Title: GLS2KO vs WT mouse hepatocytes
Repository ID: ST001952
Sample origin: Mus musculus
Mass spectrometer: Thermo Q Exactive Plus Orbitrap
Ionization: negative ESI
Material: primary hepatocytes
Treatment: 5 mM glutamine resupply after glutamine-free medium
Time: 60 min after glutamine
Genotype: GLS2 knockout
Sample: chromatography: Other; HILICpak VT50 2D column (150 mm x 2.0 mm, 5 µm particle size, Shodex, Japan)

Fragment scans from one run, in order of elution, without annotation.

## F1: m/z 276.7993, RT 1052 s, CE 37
strong (>30%): 126.905 276.800

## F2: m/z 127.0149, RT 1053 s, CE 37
strong (>30%): 126.905
weak (<5%): 127.049

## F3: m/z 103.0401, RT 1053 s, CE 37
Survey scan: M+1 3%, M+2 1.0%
strong (>30%): 59.014
weak (<5%): 72.234 76.514 103.040

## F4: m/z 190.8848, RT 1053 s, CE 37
strong (>30%): 174.890 190.885
weak (<5%): 72.358 83.413

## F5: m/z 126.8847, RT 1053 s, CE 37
strong (>30%): 126.905

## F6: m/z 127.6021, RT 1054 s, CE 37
strong (>30%): 80.371 93.607 100.666

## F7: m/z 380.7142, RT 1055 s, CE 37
strong (>30%): 126.905
medium (5-30%): 380.715

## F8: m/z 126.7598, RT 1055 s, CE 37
strong (>30%): 126.905
weak (<5%): 127.050

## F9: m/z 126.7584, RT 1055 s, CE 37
strong (>30%): 126.905
weak (<5%): 127.052

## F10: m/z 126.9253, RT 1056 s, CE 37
strong (>30%): 126.905
weak (<5%): 127.051

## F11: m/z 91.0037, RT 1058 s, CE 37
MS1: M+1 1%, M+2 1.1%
strong (>30%): 63.038 72.585

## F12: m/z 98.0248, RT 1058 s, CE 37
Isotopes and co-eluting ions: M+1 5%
strong (>30%): 71.491 98.025

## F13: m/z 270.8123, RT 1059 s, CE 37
strong (>30%): 126.905

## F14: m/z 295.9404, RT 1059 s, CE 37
strong (>30%): 126.905

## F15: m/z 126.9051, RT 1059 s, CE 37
strong (>30%): 126.905

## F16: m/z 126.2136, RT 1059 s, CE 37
strong (>30%): 59.160 66.151 71.854 72.052

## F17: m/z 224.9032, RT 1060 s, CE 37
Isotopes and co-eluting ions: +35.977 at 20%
strong (>30%): 126.905

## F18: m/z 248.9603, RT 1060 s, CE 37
strong (>30%): 98.949
medium (5-30%): 126.905
weak (<5%): 112.986

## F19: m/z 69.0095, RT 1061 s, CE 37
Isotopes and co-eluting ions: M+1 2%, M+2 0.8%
strong (>30%): 69.009

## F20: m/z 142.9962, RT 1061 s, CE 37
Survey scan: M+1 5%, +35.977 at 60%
strong (>30%): 75.009
medium (5-30%): 94.987 116.026

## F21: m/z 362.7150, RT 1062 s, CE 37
strong (>30%): 126.905 362.716
medium (5-30%): 319.915 321.253

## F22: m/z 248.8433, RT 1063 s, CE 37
strong (>30%): 98.949
medium (5-30%): 112.986 126.905 248.844

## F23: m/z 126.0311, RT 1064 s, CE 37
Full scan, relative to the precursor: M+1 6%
strong (>30%): 126.031

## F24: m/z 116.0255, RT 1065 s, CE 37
strong (>30%): 89.015 116.026
medium (5-30%): 56.306 65.163 72.553 74.156 82.671 98.332

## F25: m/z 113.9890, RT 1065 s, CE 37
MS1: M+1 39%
strong (>30%): 54.933 60.154 91.610

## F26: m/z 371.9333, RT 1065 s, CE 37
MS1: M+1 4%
strong (>30%): 126.905

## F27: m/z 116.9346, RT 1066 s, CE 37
strong (>30%): 73.030 116.935
medium (5-30%): 90.010 92.040

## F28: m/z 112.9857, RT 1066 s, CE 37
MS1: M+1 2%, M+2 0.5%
strong (>30%): 68.996
weak (<5%): 60.019 63.941 84.991 112.986

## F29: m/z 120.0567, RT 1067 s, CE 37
strong (>30%): 120.057
medium (5-30%): 71.066 105.034

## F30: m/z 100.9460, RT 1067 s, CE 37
strong (>30%): 100.946
weak (<5%): 71.228 84.951

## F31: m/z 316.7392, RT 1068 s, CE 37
strong (>30%): 112.986 126.905 316.740
weak (<5%): 96.943

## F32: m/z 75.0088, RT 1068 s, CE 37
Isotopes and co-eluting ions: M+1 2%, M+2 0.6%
strong (>30%): 75.009
medium (5-30%): 72.993

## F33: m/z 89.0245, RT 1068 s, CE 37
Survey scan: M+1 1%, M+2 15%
strong (>30%): 89.024
medium (5-30%): 72.949 84.951

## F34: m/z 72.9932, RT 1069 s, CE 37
strong (>30%): 72.993
medium (5-30%): 54.989 57.242 70.841

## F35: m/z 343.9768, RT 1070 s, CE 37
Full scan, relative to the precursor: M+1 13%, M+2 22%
strong (>30%): 98.949
medium (5-30%): 52.305 60.211 198.495 216.819 309.993

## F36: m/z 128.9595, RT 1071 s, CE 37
strong (>30%): 50.325 56.386 73.744 82.169

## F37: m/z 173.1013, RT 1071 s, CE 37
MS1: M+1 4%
strong (>30%): 75.009 153.002 173.101

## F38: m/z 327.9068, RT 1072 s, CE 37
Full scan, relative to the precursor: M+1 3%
strong (>30%): 126.905

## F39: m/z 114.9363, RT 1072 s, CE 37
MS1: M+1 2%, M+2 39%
strong (>30%): 114.936
weak (<5%): 73.041 102.854 105.880

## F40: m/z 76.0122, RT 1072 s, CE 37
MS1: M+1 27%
strong (>30%): 76.012
medium (5-30%): 51.020

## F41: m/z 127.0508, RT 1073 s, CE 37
strong (>30%): 126.905
weak (<5%): 127.048

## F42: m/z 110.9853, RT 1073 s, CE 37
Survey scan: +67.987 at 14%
strong (>30%): 78.959
medium (5-30%): 94.106

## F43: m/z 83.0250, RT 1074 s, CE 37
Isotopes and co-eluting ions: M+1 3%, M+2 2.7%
strong (>30%): 83.025
weak (<5%): 50.586 72.231

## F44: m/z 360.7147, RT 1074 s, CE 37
strong (>30%): 126.905 360.716
medium (5-30%): 54.191 65.373 75.599 89.609 143.302 174.908 246.368

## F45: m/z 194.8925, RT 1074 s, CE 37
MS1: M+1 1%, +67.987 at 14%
strong (>30%): 126.905
weak (<5%): 194.892

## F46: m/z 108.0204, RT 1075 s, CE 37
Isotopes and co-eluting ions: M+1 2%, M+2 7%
strong (>30%): 57.005 58.030 66.550 72.772 78.423 78.726 104.618

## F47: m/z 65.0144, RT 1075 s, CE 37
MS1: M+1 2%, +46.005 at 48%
strong (>30%): 65.014
weak (<5%): 60.914

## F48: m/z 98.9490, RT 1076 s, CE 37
strong (>30%): 98.949
weak (<5%): 82.954

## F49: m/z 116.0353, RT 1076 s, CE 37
strong (>30%): 89.015
medium (5-30%): 65.015 67.036 100.057

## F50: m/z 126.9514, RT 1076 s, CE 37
strong (>30%): 126.905

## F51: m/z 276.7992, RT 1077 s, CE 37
strong (>30%): 126.905 276.799

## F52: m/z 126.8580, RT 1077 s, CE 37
strong (>30%): 126.905
weak (<5%): 127.049

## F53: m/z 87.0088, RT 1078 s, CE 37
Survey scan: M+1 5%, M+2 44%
strong (>30%): 59.739 65.879

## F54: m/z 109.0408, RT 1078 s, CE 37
strong (>30%): 67.030
medium (5-30%): 51.043 57.451 109.040

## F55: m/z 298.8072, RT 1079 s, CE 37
strong (>30%): 71.192 126.905
medium (5-30%): 57.730 78.368 84.457 86.770 134.342 165.328 211.543 279.986

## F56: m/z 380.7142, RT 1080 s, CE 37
strong (>30%): 126.905
medium (5-30%): 380.715

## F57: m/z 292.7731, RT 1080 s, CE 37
strong (>30%): 126.905 292.773

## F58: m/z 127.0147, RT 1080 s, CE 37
strong (>30%): 126.905

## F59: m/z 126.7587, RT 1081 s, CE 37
strong (>30%): 126.905

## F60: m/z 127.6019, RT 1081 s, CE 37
strong (>30%): 62.615 72.355 80.499 81.384 115.712

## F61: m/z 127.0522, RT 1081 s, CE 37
strong (>30%): 126.905

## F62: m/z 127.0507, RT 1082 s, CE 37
strong (>30%): 126.905

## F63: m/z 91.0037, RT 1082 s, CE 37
strong (>30%): 68.858 71.825 72.793 72.810 73.122 77.109

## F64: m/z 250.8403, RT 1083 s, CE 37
strong (>30%): 100.946
medium (5-30%): 126.905 250.841

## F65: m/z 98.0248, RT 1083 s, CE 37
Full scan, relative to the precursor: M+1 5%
strong (>30%): 77.975 98.025
medium (5-30%): 52.974

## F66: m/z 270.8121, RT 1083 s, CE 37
strong (>30%): 126.905

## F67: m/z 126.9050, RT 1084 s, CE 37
strong (>30%): 126.905

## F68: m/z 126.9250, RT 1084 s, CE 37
strong (>30%): 126.905
weak (<5%): 127.051

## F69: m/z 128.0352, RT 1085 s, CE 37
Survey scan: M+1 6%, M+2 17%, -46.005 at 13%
strong (>30%): 128.035
medium (5-30%): 71.853 71.856
weak (<5%): 71.178 87.696

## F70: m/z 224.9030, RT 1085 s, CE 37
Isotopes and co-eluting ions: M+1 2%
strong (>30%): 126.905
medium (5-30%): 224.904

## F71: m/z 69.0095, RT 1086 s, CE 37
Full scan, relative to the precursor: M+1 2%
strong (>30%): 69.009
weak (<5%): 51.007

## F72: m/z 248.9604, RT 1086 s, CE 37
strong (>30%): 98.949
medium (5-30%): 112.986 126.905

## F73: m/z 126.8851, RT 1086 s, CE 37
strong (>30%): 126.905
weak (<5%): 127.050

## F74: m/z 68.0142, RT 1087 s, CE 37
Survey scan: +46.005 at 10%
strong (>30%): 50.003 68.014
weak (<5%): 65.999

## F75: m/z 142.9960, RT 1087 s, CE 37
strong (>30%): 75.009
medium (5-30%): 100.128 116.026

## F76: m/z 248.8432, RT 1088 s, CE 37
strong (>30%): 98.949
medium (5-30%): 126.905 248.843
weak (<5%): 112.986

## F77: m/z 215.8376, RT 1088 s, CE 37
strong (>30%): 126.905 215.838
weak (<5%): 60.391 72.369 84.060 123.647

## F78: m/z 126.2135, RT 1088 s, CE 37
strong (>30%): 126.211
medium (5-30%): 52.781 70.188

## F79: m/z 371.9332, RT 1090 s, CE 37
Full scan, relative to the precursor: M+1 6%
strong (>30%): 126.905

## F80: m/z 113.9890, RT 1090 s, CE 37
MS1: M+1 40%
strong (>30%): 52.711 57.681 65.628 81.509

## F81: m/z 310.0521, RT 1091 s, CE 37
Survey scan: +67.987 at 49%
strong (>30%): 71.027 102.056 126.905 170.044 174.078
medium (5-30%): 136.913 181.999 192.912 194.164 249.247

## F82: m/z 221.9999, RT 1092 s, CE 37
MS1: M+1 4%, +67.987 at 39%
strong (>30%): 154.012
medium (5-30%): 71.014 222.000

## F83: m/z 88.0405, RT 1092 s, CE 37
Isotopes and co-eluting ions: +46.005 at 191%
strong (>30%): 81.988 88.040

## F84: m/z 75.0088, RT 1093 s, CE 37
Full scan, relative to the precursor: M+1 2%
strong (>30%): 75.009
medium (5-30%): 72.993

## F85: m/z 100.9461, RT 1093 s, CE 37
strong (>30%): 100.946
weak (<5%): 71.227 84.951

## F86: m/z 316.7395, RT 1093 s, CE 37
strong (>30%): 112.986 316.739
medium (5-30%): 126.905
weak (<5%): 117.882

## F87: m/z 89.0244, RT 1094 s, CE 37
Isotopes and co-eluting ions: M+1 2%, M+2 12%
strong (>30%): 89.024
medium (5-30%): 64.724 72.949 83.166 86.213

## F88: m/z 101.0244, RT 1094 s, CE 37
strong (>30%): 84.951

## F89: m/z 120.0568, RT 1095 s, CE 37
strong (>30%): 120.057
medium (5-30%): 110.358
weak (<5%): 64.244

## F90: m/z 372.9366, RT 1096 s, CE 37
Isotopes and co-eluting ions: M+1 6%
strong (>30%): 126.905
medium (5-30%): 71.104
weak (<5%): 71.101

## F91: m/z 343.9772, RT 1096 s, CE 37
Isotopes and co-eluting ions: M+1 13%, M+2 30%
strong (>30%): 98.949
medium (5-30%): 58.669 75.060 75.844 276.345

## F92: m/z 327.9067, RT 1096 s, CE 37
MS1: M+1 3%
strong (>30%): 126.905

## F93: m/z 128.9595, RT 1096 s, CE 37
strong (>30%): 52.020 54.698 74.116

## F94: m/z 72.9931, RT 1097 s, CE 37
strong (>30%): 72.993

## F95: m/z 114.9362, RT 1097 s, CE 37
strong (>30%): 114.936
medium (5-30%): 73.041
weak (<5%): 92.884

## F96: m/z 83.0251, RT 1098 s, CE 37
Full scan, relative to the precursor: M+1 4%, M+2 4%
strong (>30%): 83.025
medium (5-30%): 71.225
weak (<5%): 61.201 67.313 71.229 72.168

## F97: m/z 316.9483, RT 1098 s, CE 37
strong (>30%): 112.986 126.905
medium (5-30%): 52.047

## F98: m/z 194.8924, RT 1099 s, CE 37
strong (>30%): 126.905
weak (<5%): 194.893

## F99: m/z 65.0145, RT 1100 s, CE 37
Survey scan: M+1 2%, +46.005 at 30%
strong (>30%): 65.014
weak (<5%): 62.891

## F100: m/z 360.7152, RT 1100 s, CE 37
strong (>30%): 126.905 360.716
medium (5-30%): 63.704 114.286

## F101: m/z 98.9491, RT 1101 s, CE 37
strong (>30%): 98.949
weak (<5%): 82.954

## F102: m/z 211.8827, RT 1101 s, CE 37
strong (>30%): 126.905
weak (<5%): 61.988 211.884

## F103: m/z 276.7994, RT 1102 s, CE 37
strong (>30%): 126.905 276.799

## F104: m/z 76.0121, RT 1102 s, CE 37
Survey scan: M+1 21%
strong (>30%): 76.012
medium (5-30%): 50.010 51.223 55.592 61.686 62.938 67.069 67.432 70.039 73.318

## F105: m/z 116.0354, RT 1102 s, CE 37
strong (>30%): 89.015
medium (5-30%): 62.106 98.025

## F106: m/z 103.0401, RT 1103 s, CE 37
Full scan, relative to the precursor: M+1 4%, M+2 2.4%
strong (>30%): 59.014
medium (5-30%): 103.040
weak (<5%): 52.831 67.166 72.357 101.373

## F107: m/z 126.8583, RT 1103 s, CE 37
strong (>30%): 126.905
weak (<5%): 127.051

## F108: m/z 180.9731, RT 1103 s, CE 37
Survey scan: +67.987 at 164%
strong (>30%): 112.985
medium (5-30%): 57.134 68.783 92.726 99.304 111.623 145.540

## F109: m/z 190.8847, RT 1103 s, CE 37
strong (>30%): 190.885
medium (5-30%): 72.356 174.889
weak (<5%): 68.784 71.348 87.129 111.475 133.077 141.456

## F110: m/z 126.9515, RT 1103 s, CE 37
strong (>30%): 126.905
weak (<5%): 127.049

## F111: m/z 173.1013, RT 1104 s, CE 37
strong (>30%): 75.009 173.102
medium (5-30%): 102.852 141.187

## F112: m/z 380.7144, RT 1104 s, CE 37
strong (>30%): 126.905
medium (5-30%): 380.715

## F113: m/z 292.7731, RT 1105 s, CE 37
strong (>30%): 126.905
medium (5-30%): 292.773

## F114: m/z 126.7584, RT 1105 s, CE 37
strong (>30%): 126.905
weak (<5%): 127.049

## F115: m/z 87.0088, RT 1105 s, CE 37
strong (>30%): 56.643 74.031 80.461 87.009

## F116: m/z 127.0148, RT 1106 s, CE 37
strong (>30%): 126.905

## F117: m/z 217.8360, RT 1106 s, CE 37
strong (>30%): 126.905 217.836
medium (5-30%): 186.138
weak (<5%): 156.938

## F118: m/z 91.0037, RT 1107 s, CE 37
strong (>30%): 50.620 57.156 67.001 67.329 68.895 72.353 72.356
